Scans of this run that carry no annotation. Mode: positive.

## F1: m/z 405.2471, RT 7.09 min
403.245,1000
387.248,981
243.140,873
261.138,699
349.200,611
111.045,544
275.067,515
343.229,515
206.923,505
388.258,505
105.035,485
162.128,476
251.159,466
359.200,466
361.270,447
386.241,437
151.109,427
203.150,427
234.087,427
347.777,417
402.232,417
137.003,408

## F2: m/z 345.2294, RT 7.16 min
343.221,1000
327.240,986
279.232,931
119.084,722
281.108,722
211.118,708
228.115,708
283.147,708
302.152,694
326.343,694
145.103,666
299.212,666
159.117,625
215.145,611
161.094,597
200.022,597
285.217,597
244.128,583
325.362,583
328.352,583
109.099,569
147.186,569

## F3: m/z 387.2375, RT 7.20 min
385.233,1000
317.205,271
309.210,193
371.224,166
237.964,133
385.309,118
308.132,116
174.137,114
261.125,114
203.108,112
299.188,112
355.228,110
257.162,108
243.178,101
137.059,99
341.235,97
169.100,95
178.128,92
237.121,92
133.067,90
161.053,90
302.938,90

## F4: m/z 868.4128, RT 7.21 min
340.144,1000
445.214,640
341.148,300
446.218,193
447.215,46
342.154,27
249.085,26

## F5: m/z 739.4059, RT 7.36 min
317.208,1000
340.146,759
445.214,699
341.147,362
318.213,217
446.217,136
319.219,109
375.256,94
342.152,93
461.199,86
413.171,78
375.202,76
152.043,72
241.205,71
319.170,71
406.174,69
135.079,68
393.279,67
444.199,67
321.126,64
239.092,63
320.226,63

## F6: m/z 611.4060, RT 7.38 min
317.208,1000
318.211,364
319.221,149
320.221,71
387.185,60
204.930,55
234.090,54
609.331,51
203.022,50
187.077,49
283.137,47
207.101,46
265.193,46
268.216,46
537.387,46
513.191,45
554.242,44
315.197,43
430.179,43
158.961,42
609.392,42
226.959,41

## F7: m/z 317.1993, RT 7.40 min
315.227,1000
239.107,262
315.107,259
187.153,187
315.161,185
173.130,147
210.073,128
304.144,128
105.073,126
195.043,126
194.075,124
217.150,124
273.229,124
211.116,121
301.109,117
127.075,114
95.050,112
111.043,112
223.203,112
315.196,112
175.012,105
205.195,105

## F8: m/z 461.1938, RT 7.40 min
251.067,1000
357.122,731
358.181,579
164.111,379
110.972,372
323.126,372
355.927,358
287.039,352
105.073,345
449.466,345
106.073,338
221.044,331
406.122,331
443.193,317
297.075,310
131.084,303
201.026,303
227.208,303
125.095,290
130.161,283
371.250,283
417.275,283

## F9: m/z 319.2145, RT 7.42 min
317.209,1000
239.104,188
317.160,170
189.061,102
178.160,94
183.124,89
215.183,89
316.230,88
181.129,86
211.107,86
225.080,84
121.103,81
191.147,81
297.133,81
303.261,81
224.087,79
264.031,79
274.283,78
279.180,76
218.210,73
105.069,71
147.078,71

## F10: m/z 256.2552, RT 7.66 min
209.171,1000
210.223,981
211.138,923
254.158,923
131.093,885
174.189,827
117.072,769
189.171,769
234.078,769
239.095,769
240.158,750
237.222,731

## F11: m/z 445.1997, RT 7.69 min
427.203,1000
428.205,488
443.205,144
429.216,125
443.326,125
320.138,100
442.259,83
429.209,75
361.323,71
425.190,71
376.969,66
280.241,65
371.268,65
428.294,65
96.087,63
233.120,63
367.169,63
318.158,62
287.176,61
369.242,61
201.127,58
351.271,58

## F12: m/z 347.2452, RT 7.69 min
199.150,1000
286.310,598
171.119,576
99.081,565
119.086,544
233.156,544
345.114,511
189.127,489
217.126,489
345.239,489
220.934,478
170.932,456
345.084,456
262.149,445
244.150,435
110.976,424
227.106,424
244.903,413
261.115,413
327.224,402
211.023,391
324.967,391

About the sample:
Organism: Cyanobacteria
MS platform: maXis
Study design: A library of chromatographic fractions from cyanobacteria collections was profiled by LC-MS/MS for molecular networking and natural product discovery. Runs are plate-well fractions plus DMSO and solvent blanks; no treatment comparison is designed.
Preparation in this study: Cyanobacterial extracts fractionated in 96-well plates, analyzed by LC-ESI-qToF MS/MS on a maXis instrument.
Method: LC-ESI-qToF MS/MS, maXis
Data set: Cyanobacteria
Accession: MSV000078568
